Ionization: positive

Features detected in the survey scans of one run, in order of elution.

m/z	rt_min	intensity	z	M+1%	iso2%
658.634	15.38	2.1e1	-	-	-
558.504	15.38	1.9e1	-	-	-
401.291	15.38	1.5e1	-	-	-
136.030	15.38	1.3e1	-	-	-
578.576	15.39	4.4e1	-	-	-
284.914	15.39	3.7e1	-	-	-
638.673	15.39	2.3e1	-	-	-
619.612	15.39	2.2e1	-	-	-
688.672	15.39	2.0e1	-	-	-
607.589	15.39	2.0e1	-	-	-
521.498	15.39	1.5e1	-	-	-
569.575	15.39	1.2e1	-	-	-
136.025	15.39	1.1e1	-	-	-
145.958	15.40	5.0e1	-	-	-
510.506	15.40	3.7e1	-	-	-
579.570	15.40	2.4e1	-	-	-
631.609	15.40	2.1e1	-	-	-
494.812	15.40	1.8e1	-	-	-
575.542	15.40	1.7e1	-	-	-
543.210	15.40	1.4e1	-	-	-
555.577	15.40	1.3e1	-	-	-
566.569	15.41	4.5e1	-	-	-
142.995	15.41	3.3e1	-	-	-
560.521	15.41	2.9e1	-	-	-
637.647	15.41	2.1e1	-	-	-
601.552	15.41	2.1e1	-	-	-
573.500	15.41	1.8e1	-	-	-
481.457	15.41	1.2e1	-	-	-
705.684	15.41	1.0e1	-	-	-
102.085	15.41	9.1e0	-	-	-
536.522	15.42	5.1e1	-	-	-
618.608	15.42	4.8e1	-	-	-
101.011	15.42	3.7e1	-	-	-
124.970	15.42	1.7e1	-	-	-
391.297	15.42	1.5e1	-	-	-
183.970	15.42	1.4e1	-	-	-
484.495	15.42	2.0e1	-	-	-
449.263	15.42	1.2e1	-	-	-
763.545	15.42	1.0e1	-	-	-
548.517	15.43	3.5e1	-	-	-
158.971	15.43	2.7e1	-	-	-
652.654	15.43	2.4e1	-	-	-
663.658	15.43	1.7e1	-	-	-
661.658	15.43	1.5e1	-	-	-
580.585	15.44	4.2e1	-	-	-
610.635	15.44	3.5e1	-	-	-
512.528	15.44	3.1e1	1	44	-
453.788	15.44	2.9e1	-	-	-
602.555	15.44	2.9e1	-	-	-
656.620	15.44	1.4e1	-	-	-
534.508	15.45	3.1e1	-	-	-
600.571	15.45	2.7e1	-	-	-
103.962	15.45	1.7e1	-	-	-
506.473	15.46	2.6e1	-	-	-
595.598	15.46	2.6e1	-	-	-
357.268	15.46	1.8e1	-	-	-
497.493	15.46	1.5e1	-	-	-
718.732	15.46	1.4e1	-	-	-
671.618	15.46	1.3e1	-	-	-
385.294	15.46	1.2e1	-	-	-
636.647	15.47	3.9e1	-	-	-
646.638	15.47	2.9e1	-	-	-
549.518	15.47	2.7e1	-	-	-
182.195	15.47	2.0e1	-	-	-
598.646	15.47	1.8e1	-	-	-
112.095	15.47	1.8e1	-	-	-
102.132	15.47	1.6e1	-	-	-
441.325	15.47	1.2e1	-	-	-
588.548	15.47	3.7e1	-	-	-
634.636	15.47	3.7e1	-	-	-
630.605	15.47	2.9e1	-	-	-
494.479	15.47	2.3e1	-	-	-
716.707	15.47	1.8e1	-	-	-
542.578	15.47	1.7e1	-	-	-
535.507	15.47	1.6e1	-	-	-
633.606	15.47	1.5e1	-	-	-
125.980	15.47	1.2e1	-	-	-
534.515	15.48	2.6e1	-	-	-
167.990	15.48	1.2e1	-	-	-
284.920	15.49	3.3e1	-	-	-
595.610	15.49	2.3e1	-	-	-
581.584	15.49	2.2e1	-	-	-
631.617	15.49	1.7e1	-	-	-
185.993	15.49	1.2e1	-	-	-
608.615	15.50	4.6e1	1	53	-
600.554	15.50	2.3e1	-	-	-
482.480	15.50	2.2e1	-	-	-
628.593	15.50	2.1e1	-	-	-
511.506	15.50	2.0e1	-	-	-
188.984	15.50	1.2e1	-	-	-
617.582	15.51	2.0e1	-	-	-
547.513	15.51	1.7e1	-	-	-
136.028	15.51	1.5e1	-	-	-
571.477	15.51	1.5e1	-	-	-
574.532	15.52	3.9e1	-	-	-
568.580	15.52	3.6e1	-	-	-
528.550	15.52	1.7e1	-	-	-
522.507	15.53	3.9e1	-	-	-
114.018	15.53	2.4e1	-	-	-
113.969	15.53	2.1e1	-	-	-
484.494	15.53	1.9e1	-	-	-
478.434	15.53	1.7e1	-	-	-
336.322	15.53	1.1e1	-	-	-
540.550	15.53	3.7e1	-	-	-
632.621	15.53	3.6e1	-	-	-
284.917	15.53	2.9e1	-	-	-
662.662	15.53	2.6e1	-	-	-
637.661	15.53	2.6e1	-	-	-
715.202	15.53	2.0e1	-	-	-
399.311	15.53	1.7e1	-	-	-
485.497	15.53	1.0e1	-	-	-
596.617	15.54	3.8e1	-	-	-
548.527	15.54	3.7e1	-	-	-
607.602	15.54	3.0e1	-	-	-
551.542	15.54	2.6e1	-	-	-
684.639	15.54	1.8e1	-	-	-
544.504	15.54	1.5e1	-	-	-
527.542	15.54	1.5e1	-	-	-
494.815	15.54	1.5e1	-	-	-
125.975	15.54	1.1e1	-	-	-
186.982	15.55	4.8e1	-	-	-
576.552	15.55	4.5e1	-	-	-
658.631	15.55	2.5e1	-	-	-
525.527	15.55	1.9e1	-	-	-
514.550	15.55	1.7e1	-	-	-
611.634	15.55	1.7e1	-	-	-
492.460	15.55	1.6e1	-	-	-
541.226	15.55	1.5e1	-	-	-
702.700	15.55	1.5e1	-	-	-
486.508	15.55	1.2e1	-	-	-
228.198	15.55	9.1e0	-	-	-
496.490	15.56	3.1e1	-	-	-
619.594	15.56	2.7e1	-	-	-
498.502	15.56	2.6e1	-	-	-
672.662	15.56	2.6e1	-	-	-
286.907	15.56	2.2e1	-	-	-
927.246	15.56	1.9e1	-	-	-
689.678	15.56	1.6e1	-	-	-
766.488	15.56	1.0e1	-	-	-
111.976	15.56	1.0e1	-	-	-
606.599	15.57	5.1e1	-	-	-
145.960	15.57	4.5e1	-	-	-
541.552	15.57	2.0e1	-	-	-
470.476	15.57	1.5e1	-	-	-
575.413	15.57	1.0e1	-	-	-
676.675	15.58	2.8e1	-	-	-
494.475	15.58	2.4e1	-	-	-
555.572	15.58	2.2e1	-	-	-
663.659	15.58	2.1e1	-	-	-
165.999	15.58	2.8e1	-	-	-
146.986	15.59	3.0e1	-	-	-
648.637	15.59	3.0e1	-	-	-
340.346	15.59	1.2e1	-	-	-
634.634	15.60	4.3e1	-	-	-
537.518	15.60	3.5e1	-	-	-
616.576	15.60	3.5e1	-	-	-
660.645	15.60	3.3e1	-	-	-
453.797	15.60	3.2e1	-	-	-
647.629	15.60	2.8e1	-	-	-
674.652	15.60	2.5e1	-	-	-
617.421	15.60	2.3e1	-	-	-
642.620	15.60	1.9e1	-	-	-
518.474	15.60	1.8e1	-	-	-
612.663	15.60	1.7e1	-	-	-
626.571	15.60	1.5e1	-	-	-
113.522	15.60	9.1e0	-	-	-
534.512	15.61	3.5e1	-	-	-
560.521	15.61	3.4e1	-	-	-
664.668	15.61	3.1e1	-	-	-
138.981	15.61	2.8e1	-	-	-
581.588	15.61	2.5e1	-	-	-
498.508	15.61	2.5e1	-	-	-
615.569	15.61	2.0e1	-	-	-
687.660	15.61	1.5e1	-	-	-
527.535	15.62	1.7e1	-	-	-
544.498	15.62	1.7e1	-	-	-
102.130	15.62	1.4e1	-	-	-
483.471	15.62	1.3e1	-	-	-
632.607	15.63	3.8e1	-	-	-
567.571	15.63	3.4e1	-	-	-
595.598	15.63	2.8e1	-	-	-
633.609	15.63	2.5e1	-	-	-
523.503	15.63	2.0e1	-	-	-
102.510	15.63	1.2e1	-	-	-
610.629	15.64	4.5e1	-	-	-
618.597	15.64	4.3e1	-	-	-
630.605	15.64	4.0e1	-	-	-
628.579	15.64	2.4e1	-	-	-
601.545	15.64	2.2e1	-	-	-
357.266	15.64	1.8e1	-	-	-
140.962	15.64	1.3e1	-	-	-
664.683	15.64	2.9e1	-	-	-
401.288	15.64	2.8e1	-	-	-
556.588	15.64	2.4e1	-	-	-
631.598	15.64	2.3e1	-	-	-
704.722	15.64	1.9e1	-	-	-
117.966	15.64	1.2e1	-	-	-
658.619	15.65	3.5e1	-	-	-
539.540	15.65	2.9e1	-	-	-
637.649	15.65	2.6e1	-	-	-
